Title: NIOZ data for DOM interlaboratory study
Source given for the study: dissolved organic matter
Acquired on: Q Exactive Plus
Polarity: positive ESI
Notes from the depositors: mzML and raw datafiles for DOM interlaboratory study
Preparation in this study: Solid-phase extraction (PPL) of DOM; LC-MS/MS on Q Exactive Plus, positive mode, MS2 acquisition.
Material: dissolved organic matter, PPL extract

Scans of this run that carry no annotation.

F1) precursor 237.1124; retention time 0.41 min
m/z (Th)	57.0706	69.0705	81.0705	83.0497	84.9602	90.9772	93.0702	95.0859	97.0651	107.0861	109.0651	109.1016	119.0856	121.1015	123.0805	131.0856	133.1013	135.0805	135.1171	145.1011	149.0963	163.0754	163.1122	163.1482	173.0963	173.1326	177.0543	177.0908	177.1273	191.1063	191.1429	205.0864	213.9225	219.1017	219.1375	237.1093
Height	184	248	308	252	238	219	408	399	227	343	211	225	220	452	195	224	188	379	265	209	487	379	298	179	194	182	327	602	227	390	201	182	529	266	278	1000

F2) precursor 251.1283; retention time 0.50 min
m/z (Th)	59.0499	69.0706	81.0706	84.9603	93.0705	95.0863	98.9846	107.0862	109.1017	119.0861	121.0650	121.1015	123.0805	131.0857	133.1017	135.0805	135.1171	145.1015	149.0964	159.1174	163.0757	163.1120	173.0965	177.0550	177.0915	187.1121	191.0700	191.1067	204.9329	205.1212	219.1020	222.9429	227.9251	232.9282	233.1177	251.1247
Height	284	172	222	288	182	263	219	268	234	175	171	291	164	162	160	234	210	223	200	202	243	214	192	163	227	169	411	479	186	301	203	235	243	435	239	1000

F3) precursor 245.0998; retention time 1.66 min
m/z (Th)	56.9656	69.0705	70.0658	72.0814	74.0608	79.0549	81.0342	83.0498	84.0450	84.0813	85.0289	86.0969	95.0497	95.0861	99.0446	101.0602	102.0554	111.0444	116.0710	125.0599	139.0390	144.0658	146.0812	149.1328	157.1009	171.0800	171.1163	185.0982	186.1125	189.0909	199.1127	213.0737	227.1046	227.1392	228.1226	245.0987
Height	22	18	29	52	19	18	17	33	30	41	20	38	29	19	24	18	27	29	30	20	20	28	30	28	18	23	22	41	19	21	32	23	29	41	18	1000

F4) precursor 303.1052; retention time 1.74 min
m/z (Th)	60.0454	69.0342	70.0658	71.0498	72.0814	74.0606	83.0497	84.0449	84.0813	85.0290	86.0605	86.0970	95.0497	98.0604	102.0554	110.0603	111.0443	112.0764	114.0553	116.0707	128.0706	130.0862	135.0803	140.0710	141.0545	152.0705	166.0867	201.0735	203.1100	230.1177	243.1346	253.1197	271.0795	271.1298	285.1478	303.1045
Height	9	12	22	10	12	15	10	16	17	9	9	26	10	16	9	10	13	8	8	9	15	15	8	10	13	9	9	14	9	13	20	9	12	12	18	1000

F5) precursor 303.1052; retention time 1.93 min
m/z (Th)	56.9655	69.0343	70.0658	71.0498	74.0607	84.0450	84.0816	84.9603	85.0290	86.0970	93.0704	99.0444	110.0604	111.0444	113.0600	114.0552	116.0710	125.0706	126.0553	128.0708	130.0865	134.0604	135.0441	138.0551	142.0866	150.0553	152.0707	167.0699	194.0808	207.0174	211.1109	243.1363	271.1303	285.1239	285.1477	303.1048
Height	10	10	17	9	15	21	20	10	11	13	12	12	9	11	10	9	16	9	13	13	11	12	16	11	11	10	19	9	12	29	9	13	17	18	19	1000

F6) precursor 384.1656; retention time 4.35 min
m/z (Th)	70.0659	187.0754	201.0909	217.0859	220.0974	229.0856	243.1018	250.1060	260.0925	260.1296	264.0880	274.1096	278.1037	288.0895	288.1236	289.1073	292.0829	292.1191	306.0981	306.1339	320.1143	321.1341	324.1076	324.1471	334.0939	334.1300	338.1233	348.1453	349.1289	352.1001	352.1420	366.1141	366.1507	366.1927	367.1382	384.1612
Height	206	160	163	183	207	174	221	162	205	216	231	159	260	196	187	196	231	243	404	205	315	164	274	269	206	408	166	214	334	438	474	409	389	190	384	1000

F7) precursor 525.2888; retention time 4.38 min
m/z (Th)	69.0341	70.0657	72.0814	81.0342	83.0497	84.0450	84.0815	85.0289	86.0970	95.0499	99.0444	109.0654	111.0446	116.0710	120.0810	125.0602	127.0393	130.0867	136.0757	141.0550	149.0599	163.0754	167.0704	173.0963	213.0910	253.1227	309.1115	401.1282	415.1464	429.1183	475.1305	479.1637	493.1313	493.1874	507.1565	525.2943
Height	25	49	41	24	36	22	31	27	51	31	26	38	24	69	29	36	28	28	32	28	23	29	23	25	27	24	24	33	25	23	44	23	24	42	47	1000

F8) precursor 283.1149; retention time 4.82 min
m/z (Th)	93.0703	95.0496	99.0446	105.0705	107.0860	109.0651	121.0653	121.1018	125.0600	133.0649	133.1012	135.0805	149.0600	149.0961	151.0755	159.0807	161.0961	163.0757	167.0700	177.0550	177.0912	181.0855	191.0700	191.1062	205.0858	209.0787	209.0991	219.1011	223.0961	223.1117	233.0800	251.0880	255.1023	265.1043	265.1431	283.1146
Height	53	115	62	50	61	64	47	50	54	48	49	79	66	58	56	54	48	122	47	48	137	64	90	52	149	58	53	65	91	63	59	86	57	78	66	1000

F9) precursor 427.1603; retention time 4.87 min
m/z (Th)	70.0657	83.0496	125.0596	135.0805	141.0544	153.0538	159.0803	161.0964	173.0962	187.0757	201.0908	213.0910	215.1066	217.0861	229.0861	243.1021	257.0811	261.1120	271.0962	273.1138	285.1114	289.1084	303.0864	303.1227	317.1020	331.1179	335.1121	345.0964	349.1351	363.1079	363.1457	367.1425	377.1248	395.1430	409.1567	427.1568
Height	230	234	191	196	203	194	230	199	209	222	259	192	231	253	214	307	198	202	275	192	221	264	199	271	285	388	335	252	440	209	190	272	432	506	508	1000

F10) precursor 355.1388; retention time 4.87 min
m/z (Th)	109.0652	119.0858	133.1013	159.0809	161.0959	163.0752	165.0913	173.0963	175.0764	177.0909	185.0601	189.0908	191.1072	201.0909	203.0704	203.1069	205.0862	207.1017	213.0916	217.0852	231.1010	235.0933	245.0792	249.1126	259.0958	273.1125	277.1085	281.1546	291.1238	295.1233	305.1019	309.1365	323.1189	323.1612	337.1308	355.1342
Height	169	230	177	193	230	181	175	210	229	187	232	404	180	169	233	172	179	151	154	271	334	188	236	161	290	154	358	256	224	242	247	178	412	193	275	1000

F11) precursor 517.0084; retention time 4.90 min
m/z (Th)	55.0550	69.0343	72.0814	79.0218	79.0548	81.0706	83.0497	85.0288	86.0970	91.0548	95.0133	95.0496	97.0289	99.0445	105.0702	109.0653	111.0446	111.0807	116.0708	117.0702	121.0655	123.0449	127.0394	131.0858	133.0650	135.0806	137.0597	157.1011	161.0598	179.0705	199.1120	203.1069	217.1219	245.1165	260.9302	263.1277
Height	373	524	505	532	485	716	943	337	1000	396	427	675	573	427	378	440	653	633	375	329	335	333	584	577	430	946	399	367	332	783	370	379	352	342	593	702

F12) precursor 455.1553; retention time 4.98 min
m/z (Th)	69.0342	95.0495	99.0445	109.0653	141.0549	153.0548	159.0804	191.0704	201.0914	213.0905	227.1070	229.0861	239.1066	241.0849	243.1017	245.0816	255.1023	257.0800	271.0961	273.1119	285.1128	299.0923	303.1243	313.1078	317.1040	331.1186	345.1000	359.1147	363.1110	373.0905	377.1260	395.1407	405.1179	419.1331	423.1291	437.1399
Height	442	349	344	353	345	397	359	366	416	426	454	401	406	371	427	345	383	473	470	344	438	488	343	377	487	574	399	496	403	358	1000	403	802	408	646	615

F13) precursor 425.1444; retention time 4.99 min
m/z (Th)	159.0807	199.1119	201.0912	213.0911	227.0698	227.1066	231.1014	241.0862	241.1221	243.1026	245.1161	257.1184	259.0960	269.0813	269.1164	273.1121	283.1324	287.0931	301.1081	315.0869	315.1233	319.1212	329.1018	333.0989	333.1384	347.1143	347.1537	361.1337	365.1257	375.1040	375.1490	393.1186	393.1648	407.1265	407.1771	425.1420
Height	100	104	100	123	120	105	93	118	105	114	90	137	128	119	99	107	98	133	166	119	91	139	176	108	104	241	91	140	144	135	117	273	134	169	131	1000

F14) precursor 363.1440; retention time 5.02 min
m/z (Th)	83.0498	143.0854	144.0659	157.1013	169.1003	171.1167	173.0962	185.0963	197.0959	199.1118	201.0900	211.1119	215.1066	219.1153	225.0917	227.1061	229.0842	229.1215	231.1006	239.1074	243.1004	257.0834	257.1161	271.1028	271.1339	285.1132	289.1107	299.0964	299.1287	303.0880	303.1276	313.1088	317.1404	331.1251	331.1653	345.1378
Height	341	366	388	433	345	378	386	354	467	360	450	534	655	499	470	380	481	642	395	459	656	451	924	534	411	771	512	343	443	423	942	352	617	1000	383	800

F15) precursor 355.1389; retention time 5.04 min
m/z (Th)	83.0496	109.0652	119.0859	159.0806	161.0601	161.0959	163.0750	173.0959	175.0752	177.0908	185.0962	187.1120	189.0913	203.0696	203.1067	205.0856	207.1015	215.1076	217.0859	221.0794	231.1017	235.0939	245.0800	249.1098	259.0967	263.0924	277.1058	291.1248	295.1295	305.1031	309.1365	319.2384	323.1187	337.1280	337.2466	355.1346
Height	181	172	215	169	161	267	156	246	271	167	163	171	341	257	274	159	161	161	381	214	390	240	220	257	292	181	394	174	200	326	170	223	366	280	181	1000

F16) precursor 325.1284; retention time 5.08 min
m/z (Th)	109.0651	135.0804	145.0648	145.1013	147.0804	157.1004	159.0804	161.0957	163.0755	173.0959	175.0755	175.1114	177.0910	187.0753	187.1118	189.0911	191.0700	191.1065	201.0911	203.1065	205.0853	215.0701	215.1064	219.1009	229.0863	233.0787	233.1174	247.0953	261.1110	265.1088	275.0917	279.1237	293.1061	293.1504	307.1198	325.1270
Height	148	151	149	132	144	119	233	128	204	214	136	128	243	269	123	125	207	201	251	154	309	182	119	361	160	218	142	363	199	233	151	233	189	178	210	1000

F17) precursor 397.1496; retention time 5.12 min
m/z (Th)	109.0653	163.0753	171.0798	173.0957	185.0961	187.0759	189.0907	197.0965	201.0914	203.0703	203.1072	205.0862	213.0920	215.1069	217.0860	227.1065	229.0862	231.1010	241.0863	245.0806	245.1173	255.1017	259.0954	273.1120	287.0919	291.1234	301.1077	305.1054	319.1193	329.1019	337.1339	347.1142	351.1463	365.1300	379.1412	397.1480
Height	162	136	158	188	149	192	155	147	156	146	149	133	262	134	219	168	144	226	194	182	170	214	254	283	166	188	327	194	426	136	217	282	137	337	283	1000

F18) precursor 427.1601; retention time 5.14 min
m/z (Th)	95.0496	173.0959	175.0757	177.0910	187.0756	189.0913	194.0809	201.0908	203.1069	215.1057	217.0864	227.1067	229.0859	233.0810	243.1008	247.0967	257.1177	261.1125	271.0968	275.0915	285.1116	289.1082	299.0910	303.1237	313.1071	317.1031	331.1182	335.1186	349.1307	359.1138	367.1462	377.1226	391.1392	395.1429	409.1571	427.1579
Height	224	248	184	177	213	247	263	256	193	232	213	206	229	176	291	181	203	213	254	210	197	279	274	251	182	274	395	243	313	198	275	368	190	401	252	1000

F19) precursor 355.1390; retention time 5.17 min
m/z (Th)	95.0496	105.0702	109.0649	135.0802	145.1012	147.0804	159.0802	161.0958	163.0757	173.0960	175.0758	189.0911	191.0701	191.1070	193.0856	201.0907	203.0701	203.1066	205.0856	213.0910	217.0860	221.0792	231.1013	233.1170	235.0937	245.0805	249.1092	259.0959	263.0922	277.1050	291.1245	295.1191	305.1015	323.1151	323.1545	337.1266
Height	416	344	398	362	339	364	358	492	410	480	550	682	413	389	340	350	398	470	369	340	1000	432	917	395	549	626	664	677	648	985	381	571	695	563	455	505

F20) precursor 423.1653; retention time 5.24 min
m/z (Th)	185.0963	197.0963	201.0908	227.1068	229.0859	239.1074	241.1224	243.1015	253.0875	253.1211	257.0807	257.1162	259.0955	267.1010	271.0963	285.1124	289.1079	299.0918	299.1281	303.1237	313.1080	317.1028	317.1398	327.1234	331.1203	345.1353	349.1333	359.1497	363.1035	363.1526	373.1335	377.1654	391.0943	391.1468	405.1608	423.1687
Height	154	172	167	198	183	217	153	227	175	174	160	183	165	163	169	249	170	176	262	182	173	203	174	209	219	329	154	153	189	252	233	219	211	422	407	1000

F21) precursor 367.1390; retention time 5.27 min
m/z (Th)	143.0858	159.0807	163.0757	173.0959	185.0967	187.0758	189.0910	201.0910	203.1059	215.0703	215.1069	217.0860	217.1216	219.1009	229.0861	229.1210	233.1155	243.1014	247.0945	257.0793	257.1171	261.1121	271.0966	271.1302	275.0928	275.1289	289.1077	303.1237	307.1229	317.1027	318.1333	321.1339	335.1179	335.1580	349.1299	367.1374
Height	129	164	142	177	146	197	131	252	131	130	197	133	150	140	252	140	145	245	214	162	140	250	182	133	205	130	338	154	203	167	139	146	280	133	239	1000

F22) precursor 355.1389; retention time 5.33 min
m/z (Th)	109.0651	147.0807	159.0803	161.0597	161.0962	173.0963	175.0757	177.0910	189.0913	191.1070	193.0858	201.0911	203.0702	203.1062	205.0860	207.1015	213.0913	215.1067	217.0860	217.1220	219.1011	221.0807	231.1019	235.0941	245.0801	249.1109	259.0966	263.0912	277.1056	287.0915	291.1238	295.1211	305.1023	323.1115	323.1602	337.1297
Height	410	395	409	328	400	538	622	359	758	419	326	327	563	517	342	397	345	396	1000	324	370	353	787	526	592	703	764	573	996	394	455	421	581	729	330	585

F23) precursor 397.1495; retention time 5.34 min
m/z (Th)	167.0707	173.0965	175.0753	185.0958	187.0754	189.0911	199.0753	201.0912	203.1067	213.0923	215.1068	217.0860	227.1067	229.1225	231.0649	231.1010	241.0865	245.0809	245.1160	259.0966	273.1125	277.1084	287.0911	287.1266	291.1236	301.1073	305.1062	319.1177	329.1022	333.1331	337.1309	347.1124	351.1440	365.1278	379.1407	397.1472
Height	85	116	84	80	88	82	108	98	109	135	99	98	95	92	88	152	132	96	142	187	144	100	122	90	97	222	95	176	81	91	179	151	108	205	153	1000

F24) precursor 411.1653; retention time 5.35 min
m/z (Th)	95.0494	173.0965	185.0961	199.0755	201.0916	203.1064	213.0910	215.1065	229.0865	231.1015	241.0863	241.1217	245.0809	245.1169	255.1022	259.0964	259.1336	269.1167	273.0764	273.1128	287.0923	287.1289	291.1245	301.1075	315.1234	319.1209	333.0981	333.1334	343.1174	347.1154	351.1103	351.1470	361.1306	379.1049	379.1508	393.1635
Height	473	452	436	436	461	474	571	467	477	753	683	441	682	551	508	471	469	501	607	933	605	709	458	609	925	508	506	830	463	476	455	577	687	481	1000	749

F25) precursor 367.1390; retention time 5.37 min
m/z (Th)	107.0860	109.0649	121.0649	157.1009	159.0804	163.0756	173.0965	173.1324	175.0753	185.0957	187.0755	187.1116	189.0905	191.1067	201.0910	215.1069	219.0995	229.0860	233.0797	243.1016	247.0941	261.1106	271.0973	271.1285	275.0904	275.1277	289.1077	303.1237	307.1196	317.1032	321.1342	331.1945	335.1161	335.1575	349.1266	367.1367
Height	205	171	180	184	204	173	229	177	176	170	237	200	172	172	338	236	199	278	182	365	278	309	235	172	196	250	431	209	305	183	188	197	372	239	259	1000

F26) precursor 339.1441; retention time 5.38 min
m/z (Th)	59.0499	105.0703	145.1013	159.0804	161.0962	163.0754	173.0961	175.0756	177.0912	187.0756	187.1118	189.0913	191.0704	191.1069	201.0908	205.0856	205.1220	215.0710	215.1067	217.0855	219.0653	219.1005	229.0859	233.0801	233.1169	243.1014	247.0948	261.0733	261.1122	275.1278	279.1225	289.1075	293.1390	307.1242	321.1344	339.1424
Height	214	142	138	194	146	134	296	135	196	192	182	190	135	167	346	228	136	135	285	157	171	251	167	155	294	273	268	140	366	216	222	202	197	298	240	1000

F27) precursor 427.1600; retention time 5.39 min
m/z (Th)	83.0496	95.0494	109.0650	137.0600	157.1009	159.0802	161.0961	167.0703	201.0914	215.1075	217.0863	231.1017	241.0679	243.1014	247.0959	257.0810	257.1166	271.0964	273.1129	275.0913	285.1122	289.1074	299.0906	303.0868	303.1232	317.1024	331.1180	335.1116	349.1301	353.1235	359.1126	367.1470	377.1211	395.1370	409.1496	427.1579
Height	154	146	152	152	142	153	162	157	247	205	148	146	185	198	159	159	150	296	160	147	170	257	161	139	205	295	305	244	260	146	147	208	346	318	183	1000

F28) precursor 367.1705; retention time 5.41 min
m/z (Th)	81.0703	93.0705	95.0497	95.0861	103.0393	107.0859	121.0649	123.1173	129.0735	135.0804	145.1013	159.0802	163.0755	165.0500	173.0961	173.1330	175.0751	177.0912	187.1484	201.0914	215.1071	229.0863	243.1013	247.0963	261.1099	271.0964	275.0917	289.1074	303.1240	307.1185	317.1025	321.1347	331.1931	335.1192	335.1580	367.1710
Height	80	86	61	83	53	99	56	94	93	61	55	68	58	63	74	96	54	66	53	87	76	105	104	76	73	56	61	111	56	78	76	58	118	78	55	1000

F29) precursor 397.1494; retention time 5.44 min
m/z (Th)	159.0801	161.0956	173.0957	185.0954	189.0904	199.0745	201.0901	203.0693	203.1066	213.0924	215.1069	217.0849	227.0687	227.1052	229.1232	231.1001	241.0863	245.0801	245.1169	255.0998	259.0955	273.1110	277.1061	287.0901	287.1271	291.1212	301.1057	305.1022	319.1162	333.1351	337.1275	347.1110	351.1423	365.1265	379.1368	397.1454
Height	126	106	120	106	126	117	123	128	134	153	161	181	100	120	141	235	144	130	156	134	241	215	158	152	124	133	217	168	269	137	191	161	117	194	181	1000

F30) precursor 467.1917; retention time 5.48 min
m/z (Th)	83.0497	95.0496	109.0655	201.0909	213.0908	239.1062	241.0857	243.1019	251.1066	255.1011	257.1174	269.0812	269.1180	283.0966	285.1120	297.0758	297.1125	301.1079	311.0912	311.1287	325.1064	329.1020	343.1178	357.0964	357.1345	371.1494	375.1105	375.1501	389.1199	403.1365	407.1331	417.1181	435.1244	435.1777	449.1436	449.1924
Height	557	628	531	579	646	600	618	644	561	674	608	614	618	862	558	531	587	669	916	640	587	710	763	537	581	560	638	570	905	558	871	705	1000	615	618	640

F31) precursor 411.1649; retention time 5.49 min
m/z (Th)	173.0962	185.0968	191.0703	199.0757	201.0909	213.0914	215.1060	217.0856	227.1070	229.0859	229.1224	231.0656	231.1012	241.0861	243.1017	245.0812	245.1169	255.1017	259.0977	273.0762	273.1106	287.0922	287.1281	301.1081	305.1394	315.1233	319.1205	333.0967	333.1343	343.1179	351.1473	361.1284	375.1448	379.1042	379.1498	393.1590
Height	555	633	451	547	662	653	570	587	659	535	527	455	670	484	481	515	663	605	624	545	745	525	654	777	460	794	553	668	1000	455	529	804	558	454	792	595

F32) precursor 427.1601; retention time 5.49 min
m/z (Th)	70.0657	95.0497	109.0651	147.0806	159.0803	167.0704	173.0966	175.0755	187.1105	201.0916	205.0858	215.1071	227.1072	229.0868	229.1227	243.1018	247.0963	257.0804	257.1172	271.0958	275.0925	285.1120	289.1069	303.0877	303.1229	317.1023	331.1174	335.1132	345.0975	349.1289	359.1114	363.1455	367.1431	377.1244	395.1411	409.1463
Height	738	382	397	384	396	388	517	418	389	562	394	555	412	544	435	588	435	415	404	613	407	501	496	393	606	648	883	459	418	1000	484	391	441	717	747	577

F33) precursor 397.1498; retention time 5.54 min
m/z (Th)	93.0703	105.0703	114.0916	173.0961	175.0753	185.0961	189.0907	199.0751	201.0913	203.0704	213.0919	215.1069	217.0863	217.1226	219.1016	227.1066	231.1008	241.0866	245.0802	245.1166	255.1019	259.0961	273.1122	277.1067	287.0910	291.1208	301.1074	305.1042	319.1180	333.1349	337.1283	347.1132	351.1452	365.1286	379.1369	397.1473
Height	208	117	292	125	123	123	157	130	116	118	196	182	170	119	132	148	226	149	148	203	136	291	196	151	165	181	202	142	331	124	188	179	116	247	178	1000

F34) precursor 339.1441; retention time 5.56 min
m/z (Th)	109.0652	119.0858	133.1014	135.0807	145.1014	147.0804	159.0808	161.0962	163.0753	173.0963	175.0754	177.0911	187.0754	187.1121	189.0909	191.0702	191.1068	201.0909	205.0860	215.1070	219.0640	219.1007	229.0855	233.0796	233.1163	243.1015	247.0950	261.0745	261.1124	275.1283	279.1254	289.1071	293.1403	307.1207	321.1339	339.1422
Height	144	153	151	141	170	186	229	158	139	249	185	173	221	208	151	193	209	294	224	304	144	318	206	169	303	218	311	167	397	167	196	192	154	283	214	1000

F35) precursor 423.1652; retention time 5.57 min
m/z (Th)	135.0805	159.0805	199.0761	201.0916	211.1119	213.0918	225.0919	227.1075	229.0862	229.1224	231.1018	239.1067	241.1226	243.1009	257.1161	267.1012	271.0965	273.1124	281.1174	285.1126	299.0916	299.1277	303.1251	313.1072	317.1052	317.1366	327.1231	331.1209	345.0968	345.1356	349.1331	359.1530	363.1494	373.1308	391.1453	405.1546
Height	404	436	442	505	402	560	532	493	411	442	420	517	431	665	816	489	619	404	515	800	489	729	473	660	520	583	721	566	480	960	422	547	645	654	1000	600

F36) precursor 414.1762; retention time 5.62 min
m/z (Th)	83.0498	109.0653	117.0550	147.0807	153.0543	173.0961	191.1071	203.1071	215.1065	217.0854	231.1014	259.0966	277.1070	287.0909	291.1225	301.1069	304.1202	305.1031	305.1370	319.1173	319.1496	322.1280	333.1317	336.1101	336.1477	337.1288	347.1113	347.1503	350.1244	351.1432	361.1292	364.1398	365.1227	379.1389	382.1526	397.1473
Height	388	423	439	339	350	576	353	399	357	369	572	580	473	451	424	466	339	408	351	823	354	443	588	394	400	459	525	401	484	949	426	538	835	993	1000	785

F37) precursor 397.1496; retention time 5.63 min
m/z (Th)	83.0497	109.0649	173.0958	185.0957	187.1114	189.0915	201.0908	203.0697	203.1072	205.0848	213.0912	215.1057	217.0864	217.1219	227.1054	231.1015	241.0861	241.1216	245.1167	257.1162	259.0959	273.1113	287.0903	287.1266	291.1237	301.1054	301.1424	305.1006	319.1165	333.1360	337.1311	347.1130	351.1456	365.1238	379.1377	397.1456
Height	132	152	123	142	124	155	130	116	164	116	161	111	158	110	122	222	179	123	115	111	310	201	192	128	119	190	123	190	279	135	134	236	134	181	141	1000

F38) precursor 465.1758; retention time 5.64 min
m/z (Th)	83.0498	95.0497	109.0653	185.0961	211.0764	211.1120	217.0861	227.1071	229.0867	239.1066	241.0860	241.1226	271.0965	281.1165	283.0962	283.1323	295.0967	299.0919	299.1280	309.1118	313.1071	327.1236	341.1019	341.1396	345.1365	355.1182	359.1504	369.1342	373.1288	387.1077	387.1471	405.1170	405.1587	415.1404	433.1557	447.1682
Height	297	307	278	292	301	333	299	298	317	515	311	283	278	376	298	334	330	307	323	369	394	532	348	378	341	456	327	437	472	284	510	326	364	372	1000	607

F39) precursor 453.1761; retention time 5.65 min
m/z (Th)	95.0496	109.0653	149.0599	167.0704	173.0963	199.0758	201.0914	217.0860	227.1067	241.0863	243.1015	255.1015	259.0972	269.0811	269.1171	271.0964	273.1126	283.0972	287.0908	287.1269	297.1129	301.1081	315.1241	329.1391	333.1353	343.1183	357.1359	361.1313	375.1002	375.1471	393.1194	403.1428	407.1751	421.1578	435.1719	453.1823
Height	106	103	94	94	101	95	97	100	127	132	99	119	97	100	148	110	117	108	96	94	124	117	151	124	92	146	143	183	123	206	91	176	98	262	192	1000

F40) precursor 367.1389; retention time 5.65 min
m/z (Th)	135.0807	145.1011	157.1010	159.0805	173.0968	187.0754	187.1121	189.0907	201.0905	203.1076	205.0852	215.1066	217.0863	219.1006	229.0862	229.1217	233.1157	243.1013	243.1378	247.0951	257.0811	261.1106	271.0973	271.1285	275.0905	275.1285	289.1074	289.1444	303.1255	307.1191	317.1021	317.1398	321.1342	335.1172	349.1284	367.1369
Height	115	116	146	159	166	156	114	136	232	141	137	203	116	210	220	165	140	239	118	249	170	206	195	119	188	115	322	121	120	170	204	115	131	221	166	1000
